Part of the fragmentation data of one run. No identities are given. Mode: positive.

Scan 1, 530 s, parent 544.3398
424.321 7
406.313 6
405.444 7
312.328 6
299.312 6
283.831 6
211.785 100
211.772 79
207.113 6
182.989 6
98.955 6
96.879 6
82.959 6
65.002 6

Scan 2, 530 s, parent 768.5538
474.824 14
376.849 21
211.960 100

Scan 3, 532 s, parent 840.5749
712.840 11
712.775 7
661.323 5
644.765 20
626.755 8
546.789 100
528.777 19
484.863 5
455.147 5
184.074 35

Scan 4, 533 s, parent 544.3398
526.346 7
424.321 40
406.310 50
271.740 5
270.729 5
211.789 28
211.776 100
157.024 4
80.997 4
73.908 5
73.880 5

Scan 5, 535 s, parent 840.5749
644.764 18
637.155 5
626.753 6
568.353 4
546.788 78
528.777 5
516.163 4
271.711 4
266.219 4
224.162 4
211.967 35
211.954 100
184.073 23
151.146 4
108.982 4

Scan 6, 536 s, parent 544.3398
526.341 7
424.321 30
406.310 44
400.667 5
335.853 4
255.827 4
211.968 24
211.955 100

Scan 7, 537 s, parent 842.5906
477.056 4
211.961 100
184.073 36
118.062 5

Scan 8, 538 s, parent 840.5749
712.804 13
695.468 6
644.762 20
551.461 5
546.788 100
528.778 22
409.831 5
386.881 5
305.256 4
198.011 5
184.073 45
168.194 5
59.921 6

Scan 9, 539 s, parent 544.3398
444.138 4
424.321 7
406.311 19
211.782 100

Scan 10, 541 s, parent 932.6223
685.043 4
638.746 7
540.774 15
469.128 4
328.824 4
324.859 4
259.169 71
211.954 100

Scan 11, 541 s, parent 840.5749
712.216 6
712.134 21
644.767 13
626.755 9
546.789 100
528.777 23
409.483 6
242.307 6
225.929 6
184.073 63
93.931 6
89.920 6
67.889 6
59.961 6

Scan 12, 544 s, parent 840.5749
712.223 23
712.159 8
644.764 27
634.792 6
626.753 12
563.461 6
553.708 6
546.788 100
541.865 7
528.778 25
516.354 7
481.273 6
431.783 6
424.489 6
296.980 5
239.935 5
184.073 60
182.993 6

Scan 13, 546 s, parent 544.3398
499.331 5
211.782 100

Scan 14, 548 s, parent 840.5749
744.064 6
712.987 21
704.193 6
644.764 12
626.754 9
546.789 100
528.776 13
330.404 7
249.865 6
184.074 51
180.180 5
162.040 6
65.044 5

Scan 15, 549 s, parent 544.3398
526.597 6
499.333 23
438.790 5
392.664 5
384.210 5
264.980 5
259.116 4
211.968 57
211.956 100
211.938 26
211.931 27
211.908 8
211.899 5
174.901 5
174.893 5
128.937 5
77.902 5
65.075 4
54.069 4

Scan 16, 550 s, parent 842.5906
675.885 5
526.640 5
471.476 5
211.973 17
211.957 100
211.947 15
211.939 18
211.934 18
211.912 5
211.900 5
184.073 16

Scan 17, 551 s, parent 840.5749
836.340 6
767.194 6
732.272 7
712.812 30
691.143 6
660.657 7
644.766 21
546.788 100
528.778 12
448.118 6
352.123 6
262.113 6
184.073 61
159.115 6
113.892 7
64.896 7

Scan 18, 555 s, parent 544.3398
529.767 7
286.969 6
257.211 10
211.786 92
211.773 100
73.880 7
65.010 6

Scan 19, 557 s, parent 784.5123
495.045 5
401.425 5
385.743 5
344.287 5
211.973 10
211.964 28
211.955 38
211.946 28
211.935 28
211.924 100
211.908 39
211.897 6
193.186 4
188.052 5
184.073 6
114.859 4
77.090 5

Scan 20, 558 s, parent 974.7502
678.436 4
666.211 5
470.173 4
211.969 15
211.960 25
211.951 23
211.942 20
211.932 16
211.919 100
107.978 5
80.048 4

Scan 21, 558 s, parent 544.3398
466.112 6
446.965 7
410.764 5
329.854 6
290.958 6
211.785 100
211.772 74
74.078 6

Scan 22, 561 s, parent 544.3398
424.321 13
406.309 11
211.971 11
211.963 26
211.954 26
211.945 26
211.936 26
211.926 100
211.911 63
211.901 9
203.957 6
137.892 5
131.055 6
125.070 5
95.126 6
77.891 5

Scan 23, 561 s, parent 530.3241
495.404 100
485.347 8
359.206 12
341.305 81
229.143 83
173.117 9

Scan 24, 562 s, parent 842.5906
726.049 5
647.471 5
375.305 52
369.327 5
247.988 4
211.972 14
211.963 22
211.954 28
211.945 19
211.934 20
211.923 100
211.908 22
211.898 6
184.073 30
87.094 4

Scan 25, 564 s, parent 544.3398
526.345 9
424.320 18
406.310 38
257.211 7
211.776 100

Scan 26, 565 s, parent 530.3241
495.404 100
485.347 5
359.207 12
341.305 65
229.143 71
173.118 5

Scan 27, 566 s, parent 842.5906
794.843 6
712.832 11
712.771 12
588.613 6
571.237 6
511.288 6
375.305 100
217.896 6
184.073 51
124.979 6
107.074 5
65.015 5
64.960 5

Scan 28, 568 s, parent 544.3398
526.346 6
424.320 20
406.310 19
211.782 100
211.770 24

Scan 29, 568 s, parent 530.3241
513.350 5
503.046 4
495.441 10
495.404 100
485.345 9
359.207 26
341.305 64
291.232 5
257.211 5
253.002 4
245.278 4
229.144 54
133.086 14
91.903 4
73.029 5

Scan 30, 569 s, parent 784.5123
709.143 5
615.838 6
588.933 6
525.100 6
524.466 62
523.463 35
522.459 44
435.903 6
403.432 5
375.053 6
257.139 6
211.982 9
211.970 31
211.960 59
211.950 52
211.937 30
211.922 100
211.905 26
184.073 6
63.092 6
62.986 7

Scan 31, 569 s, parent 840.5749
712.612 23
644.762 12
546.788 61
506.352 7
343.887 6
265.908 6
184.073 100
169.828 6
151.117 5
102.055 7

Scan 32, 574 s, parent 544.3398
484.445 6
463.918 6
386.186 7
211.974 25
211.964 55
211.954 62
211.944 45
211.932 60
211.915 100
189.057 6
129.109 6
119.041 6
109.001 7
86.034 6
77.883 7

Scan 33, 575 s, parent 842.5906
541.263 6
428.942 6
422.918 7
344.241 6
331.407 6
211.984 7
211.973 12
211.964 30
211.955 40
211.946 37
211.936 34
211.925 100
211.910 68
211.898 9
211.887 6
191.207 6
184.073 64
151.137 6
102.004 6
63.063 6

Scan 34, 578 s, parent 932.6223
870.653 7
791.849 7
784.314 5
540.774 8
474.066 5
451.246 5
437.751 6
323.982 5
211.971 9
211.962 16
211.954 22
211.945 22
211.936 27
211.928 56
211.914 100
164.851 5
145.874 5
96.012 5

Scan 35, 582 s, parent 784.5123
515.888 4
242.814 4
219.174 22
211.972 6
211.964 12
211.955 16
211.947 19
211.938 16
211.929 14
211.916 100
211.895 6
184.073 6

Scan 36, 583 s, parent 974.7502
972.416 5
794.900 5
675.721 5
667.007 5
610.204 5
530.139 4
520.287 5
323.919 5
251.810 6
238.976 4
211.971 8
211.963 17
211.954 21
211.945 22
211.936 25
211.927 43
211.913 100
144.007 4
75.016 5

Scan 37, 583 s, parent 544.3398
387.321 5
246.118 6
211.786 55
211.773 100
205.820 5
165.838 5

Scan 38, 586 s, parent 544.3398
452.299 5
415.478 5
211.954 27
211.922 100
211.908 21
61.976 5

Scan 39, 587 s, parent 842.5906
819.838 4
449.794 4
355.888 4
280.263 26
211.981 5
211.970 18
211.962 30
211.952 32
211.943 22
211.932 20
211.918 100
184.073 43
150.002 4
119.085 5

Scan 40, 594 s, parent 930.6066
692.641 6
211.968 11
211.960 15
211.951 15
211.942 14
211.933 15
211.921 100
211.907 14
184.074 5

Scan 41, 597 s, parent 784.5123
677.289 6
641.202 5
478.723 4
373.030 5
211.974 6
211.966 11
211.958 12
211.949 16
211.940 15
211.931 19
211.921 100
211.907 26
171.832 4

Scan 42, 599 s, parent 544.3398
503.477 5
245.226 4
211.782 100
211.770 30

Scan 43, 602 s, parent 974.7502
943.466 5
531.386 4
302.773 4
211.973 6
211.964 8
211.956 15
211.947 16
211.939 14
211.917 100
211.904 14

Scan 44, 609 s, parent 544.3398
483.132 6
211.979 8
211.967 37
211.957 68
211.947 53
211.934 33
211.918 100
211.889 7
129.993 6
105.898 6
62.975 5

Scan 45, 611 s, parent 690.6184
521.448 100
520.444 21
519.441 13
171.061 10
170.058 33

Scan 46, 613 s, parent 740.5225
712.889 18
669.431 5
538.761 4
469.667 5
305.975 4
212.215 5
200.096 5
194.007 10
193.006 8
192.003 100
184.073 26
137.012 4
124.877 4
119.992 4
77.077 5

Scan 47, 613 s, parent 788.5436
283.708 7
211.981 8
211.968 30
211.958 67
211.948 61
211.935 30
211.919 100
211.901 21
184.073 19
164.945 5
104.092 6

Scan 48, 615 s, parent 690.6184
644.844 5
521.449 100
520.443 22
519.441 6
394.949 5
183.039 5
172.062 5
170.058 29
146.074 4

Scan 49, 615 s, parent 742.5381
641.414 7
546.789 17
528.778 12
521.456 5
222.014 100
211.963 13
211.953 17
211.941 9
211.926 19
211.907 10

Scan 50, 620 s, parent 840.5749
712.854 8
712.792 12
644.764 12
626.752 9
608.738 7
575.159 6
563.495 6
546.788 100
528.778 8
229.996 5
184.073 29
155.176 5
147.904 4
119.058 6
85.058 5
70.915 6

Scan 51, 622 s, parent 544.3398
329.837 5
295.892 5
295.239 5
211.785 29
211.772 100
94.109 4

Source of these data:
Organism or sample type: Saccharomyces cerevisiae
MS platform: Q Exactive
Study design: Targeted lipidomics validation of LipidCreator transition lists in a yeast lipid matrix. Target lipids were spiked into Saccharomyces cerevisiae extract alongside decoy lipids to assess true and false identifications. No experimental group comparison is designed.
Method: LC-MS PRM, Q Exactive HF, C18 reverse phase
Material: yeast lipid extract spiked with target lipid standards
Dataset: MetaboLights MTBLS1376 - GNPS LipidCreator workbench to probe the lipidomic landscape - Targeted lipidomics analysis of S. cerevisiae to determine true and false identification
